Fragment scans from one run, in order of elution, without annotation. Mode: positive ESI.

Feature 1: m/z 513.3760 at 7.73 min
174.1167 9; 175.0973 33; 197.1590 22; 198.1714 12; 213.1131 75; 214.1197 12; 215.1743 19; 227.1265 15; 228.1591 8; 230.1455 12; 231.0537 11; 231.1258 88; 231.1682 26; 232.1287 9; 243.1238 9; 258.1788 8; 259.1553 10; 265.2440 8; 272.2319 8; 281.2513 8; 339.2856 52; 340.2533 11; 340.2928 10; 477.3946 8; 495.3681 100; 496.3592 18; 496.3848 30; 511.4016 13

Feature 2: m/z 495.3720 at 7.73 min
111.0814 15; 111.1142 9; 116.0735 11; 118.0856 12; 151.1103 11; 156.0903 10; 175.0923 12; 177.1376 11; 183.1782 9; 194.1396 10; 199.1688 9; 213.1091 17; 213.1509 11; 214.1526 11; 243.1315 11; 296.2383 10; 321.2854 20; 322.2741 21; 323.2818 14; 359.2088 11; 457.3313 10; 475.3178 13; 477.3606 14; 484.3635 11; 492.3383 13; 493.3528 28; 493.4159 10; 495.3690 100

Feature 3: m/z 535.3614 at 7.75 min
95.0748 5; 161.0928 5; 187.1882 6; 190.0867 5; 196.0900 5; 221.0815 8; 227.1197 4; 227.1657 5; 235.1640 5; 237.1657 5; 240.1948 8; 253.1885 5; 263.2398 6; 273.1917 5; 279.2323 6; 280.2348 7; 307.2552 6; 311.2493 6; 339.2854 6; 371.0614 5; 403.2542 4; 419.3038 4; 465.2563 5; 532.4354 7; 532.9829 5; 533.2672 7; 533.3536 24; 535.3622 100

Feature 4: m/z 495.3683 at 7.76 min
86.0914 35; 107.0855 44; 133.1021 38; 148.9819 38; 155.0742 38; 163.1305 39; 172.1786 39; 177.0638 43; 177.1142 36; 184.1776 37; 189.1723 47; 193.1230 42; 195.1389 59; 208.0827 39; 213.1169 51; 213.1541 46; 216.1151 40; 223.1071 34; 279.2437 41; 284.3027 48; 295.2164 58; 321.2509 52; 346.2551 40; 350.3313 33; 378.3214 61; 407.2634 39; 443.3942 48; 493.3476 100

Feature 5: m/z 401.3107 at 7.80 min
91.0561 7; 97.0961 5; 119.0048 6; 119.0532 54; 120.0612 6; 137.0632 100; 138.0668 6; 139.0609 4; 163.0761 13; 163.1414 6; 171.1189 9; 175.0957 6; 184.1643 6; 207.1482 5; 235.1427 6; 245.2254 4; 262.1818 6; 280.2029 7; 303.2162 5; 321.2700 4; 353.2338 5; 383.3350 4; 384.3631 5; 399.2717 28; 399.3058 40; 401.3059 39

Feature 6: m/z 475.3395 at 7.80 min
97.1056 8; 125.0801 9; 138.0749 8; 138.9969 8; 195.0417 16; 195.0732 16; 195.0982 100; 196.0867 9; 209.0871 9; 215.1479 9; 217.1442 18; 218.1245 9; 222.1484 8; 223.1323 7; 247.1211 8; 295.2551 9; 297.2713 10; 303.2252 9; 313.2314 11; 313.2695 32; 314.2775 23; 324.2708 9; 345.1415 10; 455.3762 31; 456.3792 22; 473.3217 10; 473.3493 9; 475.3382 82

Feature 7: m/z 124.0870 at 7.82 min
115.9686 21; 124.0860 100

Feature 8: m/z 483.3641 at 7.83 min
97.0995 19; 99.0432 18; 115.0511 17; 125.0891 18; 128.0678 22; 153.0914 41; 168.1405 29; 173.0961 26; 173.1176 100; 184.1421 21; 201.1037 50; 201.1682 19; 203.1320 20; 220.1395 19; 229.1042 31; 230.1033 23; 297.2624 35; 321.2648 25; 339.2881 24; 366.3235 20; 465.3272 30; 467.3879 37; 468.3641 19; 480.4011 32; 481.3282 23; 481.3696 45; 481.4605 18; 483.3698 90

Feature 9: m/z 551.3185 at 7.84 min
136.1186 3; 169.1130 2; 188.1337 2; 238.1065 2; 250.1875 2; 253.1482 2; 254.2118 2; 265.2566 4; 267.1099 3; 268.1271 2; 285.2635 2; 293.2101 3; 295.2378 3; 297.2598 3; 299.2641 3; 305.2513 2; 319.1171 2; 323.3453 2; 340.3015 4; 439.1877 3; 449.2547 7; 451.2562 5; 477.2491 7; 548.3761 4; 548.4529 2; 548.5057 4; 549.3770 32; 551.3146 100

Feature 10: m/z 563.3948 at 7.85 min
84.0807 36; 123.1101 38; 165.0962 32; 175.1135 54; 193.1780 35; 207.1039 39; 207.1391 92; 251.1273 100; 265.1449 33; 265.2435 32; 267.1617 65; 273.1981 33; 273.2526 29; 282.1706 97; 287.1853 32; 298.1385 48; 323.0954 30; 325.1977 28; 337.2612 36; 339.2906 30; 365.1309 30; 542.4125 30; 545.4766 28; 560.3412 38; 561.3145 30; 561.3737 61; 561.4027 44; 561.4505 33

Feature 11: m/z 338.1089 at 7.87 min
95.0711 10; 97.0959 6; 98.1120 9; 99.0311 11; 139.0882 6; 143.9900 7; 167.1199 11; 170.1075 4; 177.1721 6; 179.1328 8; 192.0569 7; 197.1189 5; 228.7836 11; 233.2318 11; 238.2573 7; 245.2239 5; 296.2851 5; 322.1674 6; 333.8059 5; 336.3288 15; 338.1075 100

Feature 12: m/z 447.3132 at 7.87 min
110.0626 15; 121.1086 24; 132.1095 18; 166.0735 16; 167.0365 19; 179.0609 15; 181.1478 17; 195.0988 15; 203.9731 15; 231.0017 15; 232.1690 14; 248.2350 17; 259.0328 17; 274.2203 22; 275.1977 19; 281.0799 16; 303.2321 95; 304.2204 54; 315.0867 18; 359.9436 15; 429.2671 18; 431.3358 15; 445.1710 19; 445.2384 100; 445.3021 21; 445.3299 28; 445.3702 19; 447.3093 79

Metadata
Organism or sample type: Homo sapiens
MS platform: maXis
Material: skin swab
Method: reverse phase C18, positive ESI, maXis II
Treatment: decomposition of donor body outdoors
Extract: 80% methanol
Clinical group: deceased
Project: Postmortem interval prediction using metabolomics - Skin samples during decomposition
